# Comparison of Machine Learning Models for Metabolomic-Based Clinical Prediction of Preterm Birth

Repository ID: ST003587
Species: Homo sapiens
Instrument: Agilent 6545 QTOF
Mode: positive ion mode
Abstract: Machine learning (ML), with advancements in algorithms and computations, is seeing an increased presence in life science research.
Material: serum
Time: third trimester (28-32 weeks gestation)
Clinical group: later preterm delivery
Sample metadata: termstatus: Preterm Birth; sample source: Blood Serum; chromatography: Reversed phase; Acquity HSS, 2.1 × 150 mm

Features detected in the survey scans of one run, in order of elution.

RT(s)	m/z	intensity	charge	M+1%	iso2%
655	341.206	7.6e2	-	-	-
655	551.327	7.5e2	-	-	-
655	517.273	6.6e2	-	-	-
655	339.157	2.7e3	1	19	35
656	523.861	1.3e3	-	-	-
656	369.127	1.0e3	-	-	-
657	579.291	4.0e3	1	33	-
657	149.024	4.7e3	1	9	-
657	279.159	4.0e3	1	26	-
657	324.216	3.3e3	1	20	-
657	529.316	6.8e2	2	67	-
657	526.339	4.9e3	2	60	-
657	524.363	8.7e2	-	-	-
658	409.197	2.7e3	1	21	-
658	411.093	7.8e2	-	-	-
658	507.302	1.0e3	2	43	-
659	285.170	6.6e2	-	-	-
659	621.399	2.0e3	2	61	-
660	485.292	1.1e3	2	49	-
660	618.921	6.9e2	2	67	-
662	463.276	8.4e2	2	55	-
662	796.545	6.2e2	-	-	-
663	409.265	2.3e3	2	42	-
663	795.542	2.1e3	-	-	-
663	355.244	7.7e2	-	-	-
663	504.326	5.0e3	2	51	-
663	488.810	7.3e2	2	61	-
664	441.262	6.6e2	-	-	-
664	605.421	1.2e3	1	29	-
664	505.329	8.8e2	-	-	-
665	327.228	3.9e3	1	16	-
665	501.848	1.3e3	-	-	-
665	599.887	1.4e3	2	43	-
667	502.349	6.6e2	-	-	-
667	327.248	6.4e2	-	-	-
667	283.224	3.8e3	1	15	-
668	186.583	7.2e2	-	-	-
668	596.908	7.1e2	-	-	-
669	599.386	2.6e3	-	-	-
671	482.314	4.2e3	1	17	-
671	480.336	6.6e2	-	-	-
672	361.176	2.5e3	1	20	-
673	482.814	2.0e3	2	37	-
673	751.516	1.5e3	1	42	-
673	577.373	2.5e3	1	27	-
673	479.835	1.1e3	-	-	-
674	672.433	6.7e2	-	-	-
674	366.206	1.4e3	1	23	-
675	577.874	1.6e3	-	-	-
676	349.177	1.4e3	1	24	-
676	574.895	8.0e2	-	-	-
678	581.364	1.1e3	1	32	-
678	173.132	6.6e2	-	-	-
678	211.112	1.7e3	2	34	-
678	391.186	1.4e3	1	21	-
678	345.179	7.5e2	-	-	-
678	301.215	6.8e2	-	-	-
678	345.237	6.4e2	-	-	-
679	439.188	5.0e3	1	27	35
679	190.599	9.9e2	-	-	-
679	552.882	8.1e2	-	-	-
679	645.388	7.5e2	1	44	-
679	167.596	6.7e2	-	-	-
679	385.167	1.6e3	1	26	-
679	343.220	6.5e2	-	-	-
680	321.239	1.4e3	1	27	-
680	532.382	1.2e3	1	33	-
681	505.348	9.3e2	1	37	-
681	457.821	6.9e2	-	-	-
682	555.360	2.5e3	2	58	-
682	460.300	2.6e3	2	44	-
682	467.307	1.5e3	2	53	-
683	707.489	9.1e2	1	37	-
684	650.420	7.6e2	-	-	-
685	271.166	7.2e2	-	-	-
685	649.448	6.4e2	-	-	-
685	361.176	1.8e3	1	20	-
686	533.347	1.7e3	1	17	-
687	533.848	1.1e3	-	-	-
687	605.421	9.0e2	-	-	-
687	313.213	9.0e2	-	-	-
688	327.228	3.5e3	1	19	-
688	143.959	1.4e3	-	-	-
688	479.260	7.5e2	-	-	-
688	184.986	2.8e3	-	-	-
688	223.988	6.6e2	-	-	-
689	485.322	1.8e3	1	27	-
689	524.369	1.5e3	-	-	-
689	561.398	1.3e3	1	33	-
689	139.987	7.3e2	-	-	-
689	507.363	7.2e2	-	-	-
689	503.332	6.7e2	-	-	-
689	529.348	6.4e2	-	-	-
689	321.239	4.2e3	1	17	-
689	186.981	1.0e3	-	-	-
689	853.584	8.4e2	1	49	-
689	505.348	1.5e3	1	29	-
689	546.351	7.1e2	1	58	-
689	99.969	7.1e2	-	-	-
689	463.338	6.4e2	-	-	-
690	487.338	2.3e3	1	30	-
690	325.213	1.9e3	1	21	-
690	201.976	1.4e3	-	-	-
690	489.353	1.2e3	1	35	-
690	531.366	8.9e2	-	-	-
690	435.270	8.3e2	-	-	-
690	431.275	1.3e3	-	-	-
690	353.173	1.0e3	-	-	-
690	309.222	7.2e2	-	-	-
690	100.956	9.3e2	-	-	-
691	517.369	1.1e3	-	-	-
692	303.230	1.2e3	-	-	-
692	481.348	8.6e2	-	-	-
692	628.407	8.6e2	-	-	-
693	233.190	1.1e3	-	-	-
693	429.317	1.1e3	-	-	-
693	473.343	1.1e3	1	28	-
694	438.287	1.0e3	2	52	-
696	511.835	1.0e3	2	36	-
696	606.895	6.7e2	-	-	-
697	512.502	2.3e3	1	34	-
697	511.334	1.9e3	-	-	-
698	606.394	1.1e3	-	-	-
699	425.213	6.6e2	-	-	-
702	416.273	7.7e2	-	-	-
703	584.380	8.2e2	-	-	-
706	297.239	3.6e3	1	15	-
706	341.265	8.1e2	-	-	-
706	489.321	1.2e3	-	-	-
707	199.169	1.7e3	-	-	-
707	111.117	1.4e3	-	-	-
707	481.348	1.2e3	-	-	-
707	332.279	1.1e3	-	-	-
707	489.822	6.4e2	-	-	-
709	589.391	7.1e2	-	-	-
709	496.329	1.3e3	-	-	-
710	465.354	1.3e3	1	33	-
710	425.361	7.6e2	-	-	-
710	359.150	1.5e3	-	-	-
710	303.230	9.3e2	-	-	-
711	496.830	6.8e2	2	44	-
712	105.953	1.0e3	-	-	-
713	103.955	2.3e3	-	-	-
713	118.123	9.2e2	-	-	-
713	562.367	7.6e2	-	-	-
714	433.291	7.0e2	-	-	-
714	509.379	8.5e2	-	-	-
714	479.369	8.4e2	-	-	-
715	347.195	2.7e3	1	22	-
715	507.364	1.9e3	1	25	-
715	529.346	6.6e2	-	-	-
715	487.338	2.4e3	1	26	-
715	140.068	1.8e3	-	-	-
715	341.207	7.9e2	-	-	-
715	323.195	7.6e2	-	-	-
715	403.137	6.4e2	-	-	-
715	279.231	3.3e3	1	15	-
715	531.363	1.2e3	1	36	-
715	317.178	8.1e2	-	-	-
715	437.262	6.8e2	-	-	-
716	473.286	1.2e3	1	31	-
717	475.338	1.9e3	1	29	-
717	466.533	1.2e3	-	-	-
718	467.372	1.1e3	1	40	-
718	512.430	2.7e3	1	29	-
719	467.307	6.4e2	2	53	-
719	146.980	3.5e3	-	-	-
719	374.302	7.6e2	-	-	-
720	355.281	1.0e3	-	-	-
720	311.254	1.9e3	-	-	-
721	327.228	2.1e3	1	20	-
721	305.245	7.7e2	-	-	-
721	540.534	3.5e3	1	34	-
721	511.336	2.6e3	1	28	-
721	619.437	6.9e2	-	-	-
721	347.195	1.1e3	-	-	-
721	533.317	8.9e2	-	-	-
721	477.353	7.6e2	-	-	-
721	553.345	6.4e2	-	-	-
722	490.357	2.8e3	-	-	-
722	531.366	2.6e3	1	28	-
722	463.338	2.0e3	1	26	-
722	555.363	1.0e3	-	-	-
722	226.951	3.4e3	-	-	-
722	487.338	2.8e3	-	-	-
722	491.369	2.4e3	1	27	-
722	460.362	2.0e3	1	28	-
722	513.352	1.6e3	-	-	-
722	326.162	1.4e3	-	-	-
722	557.379	1.4e3	-	-	-
722	459.305	9.6e2	-	-	-
722	509.320	9.1e2	-	-	-
722	505.348	9.0e2	1	27	-
722	527.255	8.7e2	-	-	-
722	285.135	7.6e2	-	-	-
722	432.330	6.3e2	-	-	-
722	415.303	6.3e2	-	-	-
722	90.976	2.1e3	-	-	-
722	421.109	1.6e3	1	20	41
722	485.321	1.3e3	1	29	-
722	489.096	1.0e3	-	-	-
722	603.313	1.0e3	1	34	38
722	515.368	9.4e2	1	29	-
722	483.305	6.8e2	-	-	-
722	394.149	6.6e2	-	-	-
723	158.964	1.7e3	-	-	-
723	559.395	1.2e3	1	42	-
723	575.409	9.6e2	1	31	52
723	529.347	6.7e2	-	-	-
723	533.380	3.3e3	1	25	-
723	461.322	2.0e3	1	28	-
723	537.341	8.9e2	-	-	-
723	488.342	7.6e2	-	-	-
723	507.364	2.1e3	1	29	-
723	535.395	1.2e3	1	27	-
724	485.111	1.6e3	1	40	24
725	435.307	7.9e2	-	-	-
725	359.216	1.3e3	-	-	-
727	443.333	9.5e2	-	-	-
730	124.087	1.1e3	-	-	-
732	123.092	1.3e3	-	-	-
732	329.246	3.1e3	1	30	-
732	374.213	9.0e2	-	-	-
733	441.202	2.6e3	1	25	24
734	373.210	4.0e3	-	-	-
734	509.380	2.5e3	1	26	-
734	531.363	1.1e3	1	31	-
734	336.249	8.8e2	-	-	-
735	333.275	1.0e3	-	-	-
735	461.323	1.5e3	1	24	-
736	311.150	2.6e3	1	17	30
736	481.349	1.2e3	-	-	-
736	379.137	7.9e2	-	-	-
736	535.395	2.2e3	-	-	-
738	525.349	1.1e3	-	-	-
739	140.995	9.3e2	-	-	-
739	111.020	8.4e2	-	-	-
739	184.986	4.8e3	-	-	-
739	98.962	2.5e3	-	-	-
739	520.580	8.1e2	-	-	-
739	115.964	7.5e2	-	-	-
739	143.959	2.4e3	-	-	-
739	99.969	1.2e3	-	-	-
739	100.956	9.7e2	-	-	-
741	511.335	8.7e2	1	35	-
741	349.210	2.1e3	1	24	-
741	140.068	1.3e3	-	-	-
741	365.160	7.9e2	-	-	-
742	557.379	1.5e3	1	29	-
742	485.322	1.3e3	1	29	-
742	513.353	1.1e3	1	40	-
742	508.580	8.1e2	-	-	-
742	633.468	7.3e2	1	38	-
742	539.369	1.3e3	1	29	-
742	417.197	1.1e3	-	-	-
744	429.153	1.1e3	-	-	-
745	512.429	6.4e2	-	-	-
745	381.203	1.5e3	1	28	44
745	139.988	8.2e2	-	-	-
745	145.955	9.2e2	-	-	-
745	282.278	6.9e2	-	-	-
746	186.981	1.8e3	-	-	-
746	637.304	2.5e3	1	28	-
746	654.330	1.3e3	1	29	-
747	451.301	8.1e2	-	-	-
748	343.221	1.3e3	-	-	-
748	525.316	1.2e3	1	28	-
748	744.263	1.0e3	1	37	-
748	568.564	8.7e2	1	51	-
748	516.372	8.3e2	-	-	-
748	140.068	2.2e3	-	-	-
748	491.368	2.1e3	-	-	-
748	517.385	1.9e3	-	-	-
748	581.377	1.8e3	1	33	-
748	529.347	1.7e3	1	30	-
748	540.372	7.0e2	-	-	-
748	585.409	6.8e2	-	-	-
748	459.306	6.6e2	-	-	-
748	467.372	6.2e2	-	-	-
749	507.364	3.7e3	1	22	-
749	338.169	2.5e3	-	-	-
749	437.192	1.3e3	-	-	-
749	340.165	1.1e3	-	-	-
749	577.405	9.9e2	1	35	-
749	555.362	9.1e2	1	34	-
749	543.399	8.5e2	1	38	-
749	441.295	8.1e2	-	-	-
749	534.383	7.5e2	-	-	-
749	473.321	6.2e2	-	-	-
749	325.210	2.0e3	-	-	-
749	405.153	1.5e3	-	-	-
749	303.229	1.5e3	-	-	-
749	393.198	1.1e3	-	-	-
749	627.424	7.4e2	-	-	-
749	515.369	3.2e3	-	-	-
749	281.247	2.2e3	1	18	-
749	90.976	1.8e3	-	-	-
749	425.135	1.4e3	1	26	-
749	507.303	1.2e3	-	-	-
749	449.322	1.0e3	-	-	-
749	353.265	9.6e2	-	-	-
749	483.304	8.1e2	-	-	-
749	629.437	7.8e2	1	39	-
750	511.336	3.8e3	1	26	-
750	461.322	3.1e3	1	25	-
750	533.379	3.0e3	-	-	-
750	303.153	2.7e3	1	15	-
750	633.468	2.6e3	1	30	-
750	475.338	2.3e3	1	25	-
750	579.360	1.4e3	1	33	-
750	631.453	1.1e3	1	38	-
750	263.236	1.1e3	-	-	-
750	707.375	9.7e2	1	41	-
750	605.442	7.6e2	-	-	-
750	341.159	6.9e2	-	-	-
750	451.338	6.4e2	-	-	-
750	575.390	6.2e2	-	-	-
750	541.385	2.3e3	1	32	-
750	539.368	2.0e3	-	-	-
750	537.351	9.9e2	-	-	-
750	613.442	7.5e2	1	37	-
750	497.319	6.5e2	-	-	-
750	226.951	1.4e3	-	-	-
750	615.457	1.2e3	1	38	24
751	635.484	2.7e3	1	32	11
751	518.388	6.3e2	-	-	-
751	583.393	1.8e3	1	32	-
751	553.344	1.8e3	1	33	-
751	532.456	8.2e2	-	-	-
751	501.353	7.7e2	-	-	-
751	465.351	6.8e2	-	-	-
752	467.309	9.1e2	1	37	-
752	533.317	7.8e2	-	-	-
753	493.385	8.6e2	-	-	-
753	488.342	2.9e3	-	-	-
753	499.336	1.0e3	1	31	-
753	510.413	1.1e3	1	27	-
754	477.353	3.6e3	1	25	-
754	91.504	1.1e3	-	-	-
755	503.369	7.4e2	-	-	-
756	548.611	8.5e2	-	-	-
756	447.345	6.5e2	-	-	-
757	558.471	7.8e2	1	40	-
757	90.507	2.8e3	-	-	-
757	69.994	7.0e2	-	-	-
757	98.961	1.9e3	-	-	-
758	350.211	1.5e3	-	-	-
759	143.959	2.2e3	-	-	-
759	184.986	4.2e3	-	-	-
759	99.969	1.0e3	-	-	-
759	145.955	9.5e2	-	-	-
760	186.981	1.7e3	-	-	-
760	243.884	7.1e2	-	-	-
760	100.956	8.7e2	-	-	-
760	536.611	6.8e2	-	-	-
760	140.995	9.8e2	-	-	-
760	405.307	6.2e2	-	-	-
761	460.268	1.1e3	-	-	-
762	366.192	7.9e2	-	-	-
763	487.338	2.3e3	1	24	-
764	307.262	7.2e2	-	-	-
764	363.181	4.5e3	1	19	38
764	541.385	1.4e3	1	28	-
765	409.327	2.0e3	1	26	-
766	491.309	9.9e2	1	30	-
766	554.370	7.2e2	-	-	-
769	146.980	2.8e3	-	-	-
769	103.955	1.8e3	-	-	-
771	443.219	8.7e2	-	-	-
771	502.387	8.5e2	-	-	-
771	463.338	8.1e2	-	-	-
773	584.487	2.8e3	1	31	-
774	521.419	2.5e3	1	35	-
776	582.205	6.2e2	-	-	-
776	559.130	7.3e2	-	-	-
777	539.428	8.0e2	-	-	-
777	541.385	3.6e3	1	27	-
777	605.375	1.6e3	1	41	-
777	581.376	8.2e2	-	-	-
777	559.394	3.4e3	1	26	-
777	633.468	1.6e3	1	37	-
777	635.484	1.3e3	1	38	-
777	557.379	1.0e3	-	-	-
778	543.400	2.0e3	1	28	-
778	519.400	9.7e2	-	-	-
778	493.325	3.0e3	1	26	-
778	511.336	2.3e3	1	25	-
778	586.503	2.6e3	1	35	-
778	613.442	2.5e3	-	-	-
778	90.976	1.9e3	-	-	-
778	675.377	8.3e2	-	-	-
779	158.964	1.7e3	-	-	-
779	491.309	9.6e2	1	31	-
779	533.380	6.9e2	-	-	-
779	537.351	1.9e3	1	28	-
779	535.395	1.2e3	1	31	-
779	469.325	1.0e3	1	31	-
779	565.382	8.6e2	-	-	-
780	614.446	8.5e2	-	-	-
780	635.424	6.3e2	-	-	-
